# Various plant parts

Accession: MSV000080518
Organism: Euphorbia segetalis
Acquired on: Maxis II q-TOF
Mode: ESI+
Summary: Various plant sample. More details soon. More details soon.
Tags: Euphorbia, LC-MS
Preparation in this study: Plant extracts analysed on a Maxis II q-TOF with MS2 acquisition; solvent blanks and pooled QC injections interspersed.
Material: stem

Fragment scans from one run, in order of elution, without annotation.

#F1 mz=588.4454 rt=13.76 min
masses: [181.0489, 209.0801, 213.0746, 214.0790, 253.0687, 254.0735, 269.1374, 270.1387, 287.1477, 309.1307, 383.2060, 399.2726, 400.2753, 439.2669]
heights: [11, 7, 100, 11, 33, 7, 65, 9, 6, 17, 7, 35, 9, 7]

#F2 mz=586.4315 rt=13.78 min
masses: [181.0488, 209.0795, 211.0585, 213.0748, 229.0696, 253.0695, 254.0724, 269.1376, 285.1297, 309.1323, 383.2064, 397.2578, 399.2702, 439.2657]
heights: [26, 17, 12, 82, 22, 100, 12, 52, 14, 61, 37, 17, 34, 28]

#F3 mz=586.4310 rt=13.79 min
masses: [181.0490, 209.0804, 211.0591, 213.0748, 229.0700, 253.0698, 254.0740, 269.1364, 285.1315, 309.1319, 383.2058, 397.2571, 399.2720, 439.2680]
heights: [27, 15, 13, 34, 18, 100, 13, 23, 19, 60, 40, 21, 16, 30]

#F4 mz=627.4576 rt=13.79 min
masses: [168.0378, 169.0387, 266.1062, 267.1205, 277.1057, 294.0950, 295.1183, 311.1122, 313.1175, 322.1656, 340.1763, 351.1806, 368.1689, 369.1940]
heights: [100, 33, 27, 19, 11, 11, 80, 13, 15, 15, 23, 11, 54, 29]

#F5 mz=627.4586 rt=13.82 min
masses: [133.0906, 151.0116, 168.0367, 169.0433, 277.0997, 295.1198, 296.1241, 313.1258, 340.1781, 351.1759, 368.1672, 369.1911, 602.3427, 603.3210]
heights: [14, 15, 95, 16, 30, 100, 15, 21, 14, 14, 40, 59, 21, 16]

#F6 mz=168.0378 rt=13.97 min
masses: [82.0271, 95.0819, 107.0526, 109.0631, 109.0786, 124.0856, 125.0846, 126.0948, 150.0655, 151.0134, 151.0411, 151.0915, 151.1242, 168.0379]
heights: [10, 8, 10, 8, 17, 24, 28, 8, 10, 100, 11, 16, 9, 88]

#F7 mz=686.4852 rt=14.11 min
masses: [205.0838, 233.0787, 251.0908, 252.0937, 269.1001, 307.1530, 308.1519, 325.1629, 326.1659, 367.1754, 385.1826, 437.2865, 497.3082, 609.4353]
heights: [8, 8, 44, 7, 24, 9, 5, 100, 17, 7, 6, 12, 19, 5]

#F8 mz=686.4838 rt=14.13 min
masses: [205.0827, 233.0792, 251.0901, 252.0912, 269.0998, 307.1499, 308.1479, 325.1631, 326.1651, 367.1734, 381.2233, 385.1832, 437.2863, 497.3078]
heights: [7, 7, 71, 10, 35, 8, 8, 100, 18, 9, 6, 7, 18, 14]

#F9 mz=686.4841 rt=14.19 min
masses: [205.0844, 251.0898, 252.0925, 269.1001, 308.1469, 311.1093, 325.1624, 326.1653, 367.1721, 381.2246, 385.1831, 437.2864, 497.3091, 609.4338]
heights: [9, 100, 11, 51, 10, 10, 72, 16, 9, 19, 9, 22, 21, 9]

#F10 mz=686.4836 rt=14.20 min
masses: [205.0840, 251.0901, 252.0917, 269.0995, 308.1481, 311.1107, 325.1625, 326.1656, 367.1723, 381.2250, 385.1837, 437.2870, 497.3062, 609.4316]
heights: [8, 100, 12, 51, 11, 11, 73, 14, 12, 20, 9, 22, 23, 11]

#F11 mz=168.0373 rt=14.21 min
masses: [82.0286, 83.0489, 86.9317, 89.0621, 93.1148, 95.0622, 109.0368, 124.0878, 125.0854, 126.0680, 140.0896, 151.0089, 151.0905, 168.0385]
heights: [15, 15, 14, 20, 10, 12, 24, 23, 48, 21, 9, 100, 27, 64]

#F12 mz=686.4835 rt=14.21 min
masses: [205.0843, 251.0892, 252.0939, 269.0998, 308.1484, 311.1115, 325.1630, 326.1659, 367.1746, 381.2258, 385.1826, 437.2859, 497.3094, 609.4340]
heights: [8, 100, 14, 42, 16, 11, 76, 16, 14, 34, 9, 15, 25, 9]

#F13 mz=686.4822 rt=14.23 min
masses: [251.0906, 252.0924, 269.1013, 308.1485, 309.1479, 311.1111, 325.1627, 326.1658, 367.1721, 381.2247, 385.1856, 437.2864, 497.3091, 609.4326]
heights: [100, 11, 44, 19, 11, 14, 93, 16, 21, 33, 10, 18, 30, 11]

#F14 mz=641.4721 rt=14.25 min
masses: [189.0817, 189.1583, 225.0754, 280.1640, 281.1284, 289.1131, 307.1129, 308.1090, 339.1800, 381.1903, 426.3205, 598.4513, 598.4976, 616.4716]
heights: [29, 28, 80, 30, 56, 32, 100, 39, 26, 57, 49, 55, 26, 24]

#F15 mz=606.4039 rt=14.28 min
masses: [151.0744, 179.0702, 197.0771, 225.0728, 226.0767, 233.1324, 363.2619, 493.2804, 545.3785, 606.4053]
heights: [2, 3, 3, 9, 2, 2, 1, 5, 3, 100]

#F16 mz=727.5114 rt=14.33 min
masses: [172.1147, 207.0970, 220.0790, 235.0991, 269.1002, 279.0855, 297.0952, 298.1008, 351.1382, 409.2199, 410.2222, 469.2393, 581.3730, 727.5013]
heights: [14, 5, 12, 13, 9, 66, 100, 11, 8, 28, 7, 5, 8, 37]

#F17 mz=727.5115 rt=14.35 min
masses: [172.1154, 173.1237, 220.0817, 235.0903, 269.0963, 279.0830, 297.0945, 298.0986, 325.1570, 339.1049, 351.1452, 409.2186, 521.3423, 727.5044]
heights: [4, 5, 8, 8, 5, 50, 100, 11, 7, 4, 5, 24, 6, 49]

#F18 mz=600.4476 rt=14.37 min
masses: [161.0583, 179.0694, 189.0536, 197.0800, 207.0644, 225.0750, 226.0781, 243.0851, 281.1373, 282.1400, 299.1478, 300.1505, 411.2728, 412.2758]
heights: [6, 6, 3, 3, 16, 100, 13, 6, 37, 6, 30, 5, 29, 9]

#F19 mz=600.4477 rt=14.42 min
masses: [161.0588, 179.0686, 189.0533, 207.0639, 225.0749, 226.0783, 243.0835, 281.1367, 282.1395, 299.1472, 300.1509, 411.2728, 412.2762, 523.3986]
heights: [7, 7, 4, 17, 100, 12, 5, 36, 6, 38, 6, 31, 8, 4]

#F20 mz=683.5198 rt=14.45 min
masses: [251.0901, 269.1006, 290.1382, 306.1314, 308.1478, 309.1515, 325.1634, 326.1579, 364.2115, 365.2152, 382.2209, 383.2221, 494.3457, 495.3490]
heights: [14, 17, 6, 9, 100, 15, 24, 8, 23, 5, 31, 7, 23, 6]

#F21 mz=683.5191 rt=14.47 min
masses: [251.0898, 269.1002, 290.1382, 306.1313, 308.1476, 309.1524, 325.1628, 326.1585, 364.2109, 382.2206, 383.2251, 437.2873, 494.3463, 495.3460]
heights: [15, 10, 6, 9, 100, 19, 18, 8, 23, 30, 6, 6, 26, 7]

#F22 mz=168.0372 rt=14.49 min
masses: [82.0271, 107.0485, 108.0793, 109.0756, 122.0936, 124.0868, 125.0740, 125.0914, 126.0736, 149.0955, 150.0686, 151.0114, 151.0725, 168.0368]
heights: [7, 8, 7, 7, 7, 12, 12, 17, 12, 7, 18, 100, 25, 26]

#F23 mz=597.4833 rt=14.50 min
masses: [161.0599, 179.0699, 207.0641, 225.0750, 243.0852, 262.1073, 264.1214, 281.1366, 282.1321, 299.1476, 337.1983, 338.1948, 411.2731, 523.3964]
heights: [5, 5, 15, 100, 5, 4, 25, 25, 6, 30, 6, 12, 23, 4]

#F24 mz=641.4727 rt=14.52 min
masses: [95.0858, 133.0991, 225.0766, 226.1724, 264.1201, 264.1288, 264.1389, 281.1356, 299.1486, 338.1974, 407.3612, 425.3719, 495.3442, 641.4803]
heights: [32, 31, 100, 19, 22, 38, 25, 46, 64, 43, 25, 23, 35, 58]

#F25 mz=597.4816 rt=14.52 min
masses: [161.0597, 179.0702, 207.0647, 225.0753, 243.0849, 262.1059, 264.1219, 265.1255, 281.1369, 282.1324, 299.1478, 337.1978, 338.1953, 411.2731]
heights: [6, 7, 16, 100, 7, 7, 32, 5, 21, 9, 21, 8, 15, 22]

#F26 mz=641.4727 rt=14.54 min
masses: [80.9523, 99.0494, 137.0946, 196.1090, 217.1519, 224.0103, 225.0773, 253.0709, 281.1334, 299.1411, 338.1951, 411.2907, 495.2908, 495.3279]
heights: [20, 21, 33, 22, 22, 27, 72, 100, 30, 25, 24, 25, 22, 30]

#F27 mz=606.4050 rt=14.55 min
masses: [133.0650, 161.0608, 179.0712, 207.0656, 225.0754, 226.0784, 227.0885, 281.1365, 433.2515, 493.2778, 544.5310, 545.3793, 604.4446, 606.4064]
heights: [2, 2, 3, 5, 22, 6, 2, 3, 2, 3, 2, 5, 5, 100]

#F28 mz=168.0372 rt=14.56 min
masses: [108.0836, 108.9989, 109.0425, 121.0986, 125.0779, 126.0124, 126.0682, 127.0835, 139.0663, 150.0657, 151.0115, 151.0921, 152.0127, 168.0372]
heights: [7, 8, 8, 7, 15, 6, 6, 6, 5, 12, 100, 38, 6, 37]

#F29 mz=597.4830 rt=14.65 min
masses: [192.1359, 225.0736, 262.1056, 263.1099, 264.1217, 265.1241, 280.1165, 281.1277, 282.1319, 283.1336, 336.1783, 337.1927, 338.1935, 394.2560]
heights: [10, 7, 24, 6, 100, 16, 13, 5, 41, 6, 9, 6, 24, 5]

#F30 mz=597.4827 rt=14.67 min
masses: [190.1208, 192.1369, 225.0730, 262.1054, 264.1209, 265.1241, 280.1157, 281.1328, 282.1319, 283.1334, 336.1775, 337.1921, 338.1942, 339.1976]
heights: [4, 9, 7, 22, 100, 16, 11, 5, 40, 6, 7, 5, 28, 6]

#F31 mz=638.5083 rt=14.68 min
masses: [109.1010, 125.0298, 144.1052, 248.1737, 251.1607, 253.0669, 262.1211, 338.1939, 409.3744, 495.3328, 519.3734, 598.4628, 602.4733, 636.4398]
heights: [20, 30, 18, 12, 14, 100, 14, 17, 18, 23, 30, 15, 12, 14]

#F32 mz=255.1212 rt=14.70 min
masses: [89.0630, 92.9424, 97.0623, 109.0668, 137.0607, 153.0585, 174.1005, 178.1207, 181.0483, 193.0633, 195.0765, 213.1194, 232.0117, 239.1469]
heights: [12, 12, 19, 60, 22, 25, 11, 12, 100, 12, 11, 11, 12, 13]

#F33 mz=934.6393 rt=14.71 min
masses: [259.1680, 415.1736, 471.2375, 527.3010, 528.3033, 581.2369, 637.3005, 693.3636, 694.3671, 731.4153, 749.4258, 750.4291, 805.4871, 934.6395]
heights: [17, 17, 26, 56, 17, 18, 36, 64, 27, 17, 93, 46, 28, 100]

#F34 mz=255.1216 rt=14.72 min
masses: [95.0546, 109.0643, 125.0581, 137.0503, 154.0804, 175.0907, 178.0464, 181.0470, 199.0950, 205.0003, 212.1860, 231.0046, 232.0178, 239.1490]
heights: [13, 73, 22, 9, 13, 12, 10, 100, 14, 9, 10, 8, 12, 27]

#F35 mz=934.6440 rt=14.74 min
masses: [415.1756, 471.2387, 527.3021, 528.3049, 581.2396, 637.3027, 638.3047, 693.3660, 694.3670, 731.4161, 749.4293, 750.4308, 805.4902, 934.6449]
heights: [11, 15, 40, 10, 11, 33, 10, 69, 20, 13, 100, 36, 24, 63]

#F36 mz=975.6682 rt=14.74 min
masses: [205.1247, 219.1704, 259.1751, 261.1850, 459.1908, 527.2962, 637.2854, 693.3633, 749.4081, 749.4428, 775.4280, 775.4465, 973.6617, 975.6639]
heights: [2, 1, 1, 1, 1, 1, 1, 1, 1, 1, 1, 1, 1, 100]

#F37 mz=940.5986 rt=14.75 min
masses: [472.2430, 528.3029, 529.3082, 530.3068, 639.3072, 640.3107, 695.3702, 696.3732, 751.4346, 752.4334, 753.4390, 937.6483, 938.6486, 940.5951]
heights: [21, 28, 44, 26, 25, 25, 38, 49, 42, 72, 28, 100, 51, 43]

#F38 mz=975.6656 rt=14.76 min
masses: [205.1213, 259.1782, 719.3583, 775.4301, 975.6644]
heights: [2, 1, 1, 1, 100]

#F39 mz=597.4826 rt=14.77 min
masses: [190.1228, 192.1370, 225.0742, 262.1076, 264.1217, 265.1264, 280.1173, 281.1357, 282.1320, 283.1359, 338.1947, 339.1969, 411.2750, 559.3063]
heights: [8, 12, 15, 18, 100, 19, 6, 13, 41, 8, 51, 7, 7, 8]

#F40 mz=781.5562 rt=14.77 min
masses: [346.1639, 347.1664, 364.1752, 365.1763, 402.2245, 420.2372, 421.2407, 480.2599, 532.3621, 533.3654, 592.3848, 704.5041, 705.5309, 781.5538]
heights: [38, 7, 51, 10, 6, 100, 26, 6, 21, 9, 19, 9, 6, 13]

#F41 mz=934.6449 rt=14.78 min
masses: [471.2388, 527.3024, 528.3050, 581.2394, 637.3035, 638.3054, 693.3666, 694.3690, 731.4162, 749.4303, 750.4315, 805.4919, 806.4932, 934.6448]
heights: [10, 36, 8, 9, 34, 8, 65, 18, 12, 100, 38, 27, 10, 62]

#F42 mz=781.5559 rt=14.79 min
masses: [346.1644, 347.1683, 364.1746, 365.1774, 402.2256, 420.2369, 421.2411, 480.2568, 532.3608, 592.3841, 593.3953, 704.5105, 705.5215, 781.5570]
heights: [41, 7, 44, 10, 6, 100, 23, 6, 16, 17, 6, 9, 7, 11]

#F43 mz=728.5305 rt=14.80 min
masses: [207.1001, 235.0970, 261.0777, 279.0855, 280.0882, 297.0956, 298.1006, 299.1010, 409.2215, 410.2239, 427.2317, 521.3504, 539.3549, 651.4808]
heights: [4, 7, 3, 51, 6, 100, 14, 3, 22, 5, 4, 4, 8, 5]

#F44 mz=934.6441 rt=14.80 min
masses: [471.2378, 527.3015, 528.3049, 581.2390, 637.3026, 638.3041, 693.3663, 694.3674, 731.4163, 749.4279, 750.4296, 805.4893, 806.4910, 934.6432]
heights: [15, 31, 10, 11, 23, 10, 40, 16, 10, 61, 27, 18, 9, 100]

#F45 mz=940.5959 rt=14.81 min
masses: [528.3061, 529.2996, 530.3065, 639.3148, 640.3053, 695.3735, 696.3712, 751.4312, 752.4303, 753.4355, 808.4880, 937.6511, 938.6483, 940.5981]
heights: [1, 1, 1, 2, 1, 2, 2, 3, 6, 1, 1, 7, 5, 100]

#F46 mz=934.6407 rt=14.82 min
masses: [471.2372, 527.3003, 528.3032, 581.2424, 583.3647, 637.3033, 693.3633, 694.3676, 731.4169, 749.4266, 750.4305, 805.4899, 806.4893, 934.6376]
heights: [20, 49, 12, 14, 13, 28, 58, 20, 12, 88, 38, 27, 14, 100]

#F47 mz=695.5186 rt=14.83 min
masses: [256.1342, 274.1410, 302.1374, 320.1485, 321.1510, 338.1588, 376.2116, 377.2142, 394.2213, 395.2255, 506.3476, 507.3496, 618.4742, 695.5171]
heights: [4, 4, 8, 100, 18, 8, 36, 10, 35, 9, 35, 13, 6, 3]

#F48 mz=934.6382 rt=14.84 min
masses: [259.1676, 415.1768, 471.2360, 527.3007, 528.2999, 581.2358, 637.3060, 693.3648, 694.3654, 749.4293, 750.4294, 751.4330, 805.4831, 934.6375]
heights: [65, 13, 26, 47, 21, 16, 26, 40, 25, 84, 37, 13, 32, 100]

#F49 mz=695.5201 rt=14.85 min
masses: [256.1329, 274.1420, 302.1353, 320.1483, 321.1509, 338.1593, 376.2108, 377.2148, 394.2216, 395.2250, 450.2837, 506.3480, 507.3491, 618.4718]
heights: [4, 5, 7, 100, 18, 8, 30, 8, 36, 10, 3, 33, 11, 7]

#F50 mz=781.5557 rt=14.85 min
masses: [346.1650, 347.1643, 364.1749, 365.1784, 420.2374, 421.2415, 476.2998, 480.2607, 532.3630, 592.3826, 704.5105, 705.5230, 721.6100, 781.5606]
heights: [58, 9, 62, 14, 100, 28, 11, 11, 24, 19, 10, 9, 10, 12]

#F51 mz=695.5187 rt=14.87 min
masses: [256.1337, 274.1422, 292.1531, 302.1376, 320.1486, 321.1520, 338.1592, 376.2106, 377.2137, 394.2211, 395.2239, 506.3472, 507.3500, 618.4691]
heights: [3, 4, 2, 6, 100, 22, 8, 28, 7, 37, 10, 30, 8, 6]

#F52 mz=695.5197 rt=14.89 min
masses: [256.1321, 274.1405, 302.1372, 320.1488, 321.1515, 322.1528, 338.1588, 376.2108, 377.2123, 394.2214, 395.2245, 506.3464, 507.3523, 618.4744]
heights: [3, 4, 7, 100, 18, 3, 8, 25, 6, 32, 7, 24, 8, 5]

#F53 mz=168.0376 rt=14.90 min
masses: [96.0437, 108.9983, 109.0637, 111.1197, 123.0685, 125.0882, 127.0833, 148.0923, 149.1027, 151.0115, 151.0680, 151.0967, 152.0909, 168.0363]
heights: [10, 10, 9, 21, 13, 38, 10, 14, 11, 100, 9, 21, 9, 79]

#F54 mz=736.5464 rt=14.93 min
masses: [264.2672, 282.2769, 300.2893, 318.2925, 348.1428, 478.2776, 590.4085, 702.6608, 720.6862, 721.6891, 733.4896, 734.4907, 734.6528, 736.5453]
heights: [15, 64, 11, 12, 77, 17, 16, 11, 93, 26, 15, 30, 15, 100]

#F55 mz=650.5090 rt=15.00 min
masses: [137.1289, 151.0119, 163.1503, 168.0364, 191.1824, 203.1774, 205.1930, 219.2137, 231.2104, 276.1209, 299.2692, 423.3926, 611.4865, 648.4500]
heights: [18, 31, 21, 98, 21, 19, 27, 29, 22, 25, 28, 71, 21, 100]

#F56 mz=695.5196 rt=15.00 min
masses: [211.0424, 274.1411, 302.1385, 320.1483, 321.1521, 338.1591, 376.2097, 377.2143, 394.2207, 395.2223, 506.3470, 507.3477, 562.4102, 618.4701]
heights: [4, 5, 7, 100, 22, 12, 26, 6, 15, 4, 30, 11, 5, 6]

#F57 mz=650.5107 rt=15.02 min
masses: [109.1036, 149.1319, 151.0069, 168.0372, 175.1384, 191.1754, 203.1791, 205.1936, 219.2101, 231.2053, 423.3975, 424.4007, 611.4744, 648.4551]
heights: [9, 13, 11, 100, 9, 10, 12, 11, 9, 11, 35, 26, 18, 28]

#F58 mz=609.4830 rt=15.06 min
masses: [121.0650, 125.0315, 174.1270, 177.1262, 202.1220, 204.1375, 205.1400, 250.1417, 276.1221, 277.1252, 294.1326, 295.1348, 350.1947, 351.1979]
heights: [6, 3, 7, 3, 6, 37, 6, 4, 100, 19, 45, 8, 37, 8]

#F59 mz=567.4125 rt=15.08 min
masses: [83.0232, 117.0902, 175.1324, 233.1708, 293.1703, 299.3042, 327.3299, 409.3847, 507.3787, 507.4465, 508.3794, 509.3918, 525.3954, 565.5649]
heights: [100, 15, 11, 3, 3, 5, 4, 3, 42, 4, 7, 3, 3, 4]

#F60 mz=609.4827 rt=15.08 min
masses: [121.0650, 125.0318, 174.1268, 202.1221, 204.1377, 205.1408, 250.1422, 276.1223, 277.1257, 294.1324, 295.1354, 350.1957, 351.1968, 406.2584]
heights: [5, 3, 5, 4, 34, 6, 4, 100, 19, 48, 8, 37, 8, 3]

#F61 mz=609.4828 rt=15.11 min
masses: [121.0650, 174.1271, 202.1219, 204.1377, 205.1396, 248.1284, 250.1414, 276.1226, 277.1252, 294.1324, 295.1357, 350.1957, 351.1965, 406.2584]
heights: [5, 5, 4, 34, 4, 3, 4, 100, 16, 49, 8, 37, 8, 3]

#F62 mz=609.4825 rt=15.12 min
masses: [121.0649, 174.1268, 202.1231, 204.1375, 205.1402, 248.1283, 250.1442, 276.1223, 277.1254, 294.1327, 295.1366, 350.1946, 351.1974, 406.2571]
heights: [5, 5, 4, 37, 5, 3, 4, 100, 19, 48, 8, 38, 9, 4]

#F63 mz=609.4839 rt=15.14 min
masses: [121.0648, 174.1283, 177.1273, 202.1221, 204.1374, 205.1397, 250.1420, 276.1221, 277.1251, 294.1330, 295.1345, 350.1957, 351.1990, 406.2577]
heights: [4, 4, 2, 5, 33, 4, 3, 100, 17, 44, 7, 37, 9, 3]

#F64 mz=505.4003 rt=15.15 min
masses: [199.1098, 217.1214, 227.1009, 245.1183, 246.1193, 301.2182, 329.2454, 330.2473, 357.2386, 375.2540, 487.3802, 488.3780, 489.4156, 503.3869]
heights: [32, 63, 16, 80, 22, 26, 70, 27, 19, 100, 87, 35, 38, 46]

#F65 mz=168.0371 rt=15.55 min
masses: [81.0722, 93.0826, 109.0628, 125.0685, 125.0902, 126.0660, 133.0864, 149.0291, 150.0590, 151.0119, 151.0953, 151.1218, 152.0101, 168.0358]
heights: [6, 6, 17, 8, 18, 23, 6, 7, 16, 100, 12, 11, 7, 35]

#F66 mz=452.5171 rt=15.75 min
masses: [390.3580, 450.3755, 450.4320, 452.5172]
heights: [1, 14, 1, 100]

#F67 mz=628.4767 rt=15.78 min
masses: [149.0585, 221.0434, 239.0540, 240.0556, 241.0697, 257.0633, 295.1155, 297.1296, 313.1260, 351.1773, 369.1894, 425.2515, 426.2554, 481.3134]
heights: [14, 11, 100, 10, 11, 13, 42, 12, 28, 11, 12, 35, 10, 14]

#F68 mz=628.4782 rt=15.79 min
masses: [149.0588, 177.0545, 221.0428, 239.0541, 240.0588, 241.0687, 257.0642, 295.1158, 297.1311, 313.1259, 351.1756, 369.1893, 425.2520, 481.3149]
heights: [13, 11, 11, 100, 15, 16, 10, 56, 14, 37, 12, 22, 30, 24]

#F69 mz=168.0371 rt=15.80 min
masses: [93.0728, 107.0463, 123.0860, 124.0836, 125.0843, 126.0645, 126.0806, 139.0964, 140.0969, 149.0782, 150.0708, 151.0076, 151.0964, 168.0370]
heights: [9, 9, 8, 17, 43, 15, 15, 9, 11, 10, 29, 85, 28, 100]

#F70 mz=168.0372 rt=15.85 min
masses: [75.8820, 89.0624, 95.0626, 107.0877, 110.0870, 124.0874, 125.0881, 126.0659, 139.0968, 140.0620, 140.1208, 151.0155, 151.0991, 168.0375]
heights: [9, 24, 15, 12, 11, 11, 29, 19, 13, 10, 10, 100, 33, 78]

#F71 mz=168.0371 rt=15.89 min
masses: [82.0307, 83.0220, 84.9639, 109.0804, 123.1149, 124.0895, 125.0921, 126.0658, 126.0939, 150.0947, 151.0130, 151.0950, 152.0052, 168.0387]
heights: [5, 7, 7, 18, 6, 10, 18, 7, 32, 5, 100, 12, 6, 20]

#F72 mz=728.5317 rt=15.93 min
masses: [235.0954, 255.0849, 279.0852, 280.0890, 297.0959, 353.1588, 354.1610, 409.2212, 410.2253, 465.2847, 466.2852, 539.3564, 540.3601, 595.4205]
heights: [13, 7, 79, 11, 31, 100, 20, 50, 11, 23, 8, 34, 9, 22]

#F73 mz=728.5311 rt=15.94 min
masses: [235.0942, 255.0870, 279.0845, 280.0887, 297.0954, 353.1579, 354.1614, 367.2083, 409.2217, 410.2243, 465.2852, 539.3570, 540.3605, 595.4212]
heights: [15, 9, 72, 12, 26, 100, 18, 9, 51, 15, 27, 36, 10, 18]

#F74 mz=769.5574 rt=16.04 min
masses: [261.2193, 313.2713, 335.2602, 338.1231, 339.1447, 381.1521, 398.1410, 409.3794, 425.3704, 573.4851, 581.4014, 591.4971, 592.5010, 769.5596]
heights: [35, 100, 89, 84, 75, 40, 40, 27, 33, 28, 24, 39, 22, 53]

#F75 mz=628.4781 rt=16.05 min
masses: [149.0587, 221.0438, 239.0533, 241.0677, 295.1151, 296.1180, 297.1316, 313.1255, 315.1414, 369.1897, 407.2403, 425.2518, 481.3141, 537.3754]
heights: [14, 20, 100, 36, 71, 11, 10, 22, 13, 12, 25, 21, 16, 18]

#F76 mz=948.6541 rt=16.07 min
masses: [429.1891, 485.2525, 541.3143, 542.3183, 595.2520, 597.3776, 651.3145, 652.3204, 653.4422, 707.3757, 708.3836, 763.4393, 764.4442, 948.6516]
heights: [25, 43, 74, 20, 26, 17, 44, 17, 14, 56, 27, 56, 25, 100]

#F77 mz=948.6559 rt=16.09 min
masses: [429.1904, 485.2517, 541.3143, 542.3176, 595.2527, 597.3797, 651.3159, 652.3187, 653.4384, 707.3764, 708.3789, 763.4403, 764.4403, 948.6516]
heights: [20, 36, 60, 20, 21, 14, 39, 14, 11, 49, 22, 50, 25, 100]

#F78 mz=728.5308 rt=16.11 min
masses: [255.0857, 279.0847, 297.0956, 353.1583, 354.1613, 367.2094, 409.2205, 410.2223, 465.2829, 539.3572, 540.3607, 595.4196, 651.4809, 666.5299]
heights: [7, 38, 51, 100, 20, 7, 28, 8, 16, 33, 11, 13, 17, 9]

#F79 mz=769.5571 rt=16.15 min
masses: [263.0888, 279.0847, 307.0777, 308.0813, 325.0900, 326.0910, 339.1410, 381.1530, 382.1578, 437.2180, 511.2965, 581.4068, 623.4138, 769.5530]
heights: [12, 12, 44, 9, 100, 9, 31, 80, 14, 10, 16, 7, 16, 15]

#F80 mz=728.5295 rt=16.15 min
masses: [239.0903, 279.0851, 297.0959, 298.0983, 336.1434, 353.1589, 354.1618, 409.2209, 410.2249, 465.2830, 539.3575, 540.3644, 595.4180, 651.4810]
heights: [10, 52, 63, 11, 12, 100, 21, 34, 10, 22, 27, 10, 12, 15]

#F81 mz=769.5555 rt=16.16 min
masses: [263.0904, 279.0865, 307.0802, 325.0908, 326.0945, 339.1413, 381.1533, 382.1565, 399.1648, 437.2206, 493.2800, 511.2920, 623.4142, 769.5593]
heights: [15, 12, 62, 97, 16, 23, 100, 17, 10, 12, 12, 15, 17, 14]

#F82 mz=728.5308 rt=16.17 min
masses: [239.0897, 279.0861, 297.0959, 336.1448, 353.1588, 354.1624, 409.2215, 410.2231, 465.2840, 466.2863, 539.3569, 540.3600, 595.4180, 651.4837]
heights: [19, 55, 62, 10, 100, 19, 37, 9, 28, 9, 27, 9, 11, 17]

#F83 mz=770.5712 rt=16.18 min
masses: [263.0902, 279.0842, 307.0794, 325.0909, 326.0945, 339.1422, 381.1526, 382.1567, 399.1630, 437.2171, 493.2801, 511.2899, 623.4155, 624.4205]
heights: [11, 8, 49, 100, 16, 13, 88, 17, 15, 12, 9, 21, 23, 9]

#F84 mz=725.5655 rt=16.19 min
masses: [279.0847, 290.1369, 297.0963, 336.1434, 353.1585, 392.2062, 409.2213, 410.2178, 465.2823, 466.2807, 522.3406, 539.3580, 595.4233, 651.4838]
heights: [49, 14, 58, 69, 100, 57, 33, 20, 27, 22, 14, 29, 13, 19]

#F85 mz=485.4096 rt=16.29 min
masses: [177.1624, 189.1630, 191.1793, 203.1786, 219.2086, 221.1888, 407.3680, 408.3714, 425.3772, 426.3800, 427.3820, 447.3602, 465.3697, 485.4075]
heights: [16, 13, 10, 15, 8, 8, 41, 14, 100, 36, 7, 38, 43, 20]

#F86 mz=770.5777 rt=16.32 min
masses: [263.0906, 279.0854, 307.0807, 308.0842, 325.0916, 326.0939, 381.1537, 382.1579, 399.1627, 437.2156, 493.2785, 511.2893, 623.4128, 624.4197]
heights: [11, 10, 51, 8, 100, 17, 70, 15, 10, 13, 9, 16, 17, 6]

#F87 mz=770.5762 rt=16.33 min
masses: [263.0905, 279.0848, 307.0801, 308.0838, 325.0913, 326.0932, 381.1538, 382.1568, 399.1656, 437.2161, 493.2798, 511.2894, 623.4139, 624.4191]
heights: [12, 10, 56, 8, 100, 20, 83, 18, 14, 12, 10, 20, 22, 8]

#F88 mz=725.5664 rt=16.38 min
masses: [220.1328, 248.1284, 294.1331, 295.1360, 312.1426, 354.1550, 406.2572, 424.2682, 466.2798, 512.3578, 536.3933, 537.3968, 666.5277, 667.5372]
heights: [3, 4, 100, 17, 19, 4, 5, 9, 5, 5, 9, 4, 9, 3]

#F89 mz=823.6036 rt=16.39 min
masses: [332.1485, 334.1632, 350.1604, 352.1760, 374.1594, 392.1703, 448.2338, 449.2371, 462.2858, 464.3000, 504.2955, 634.4327, 635.4341, 746.5565]
heights: [23, 31, 21, 64, 49, 43, 100, 25, 15, 25, 34, 38, 13, 15]

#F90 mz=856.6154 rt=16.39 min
masses: [351.1068, 352.1092, 369.1154, 407.1678, 408.1680, 425.1799, 426.1834, 481.2422, 537.3029, 538.3110, 593.3718, 649.4318, 667.4400, 779.5666]
heights: [100, 18, 26, 33, 13, 55, 15, 14, 58, 14, 10, 11, 12, 22]

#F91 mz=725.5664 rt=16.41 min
masses: [220.1325, 292.1149, 294.1328, 295.1357, 312.1440, 354.1558, 406.2587, 424.2709, 466.2772, 512.3564, 536.3943, 554.4056, 666.5280, 667.5308]
heights: [3, 5, 100, 15, 17, 6, 5, 7, 6, 9, 8, 5, 16, 5]
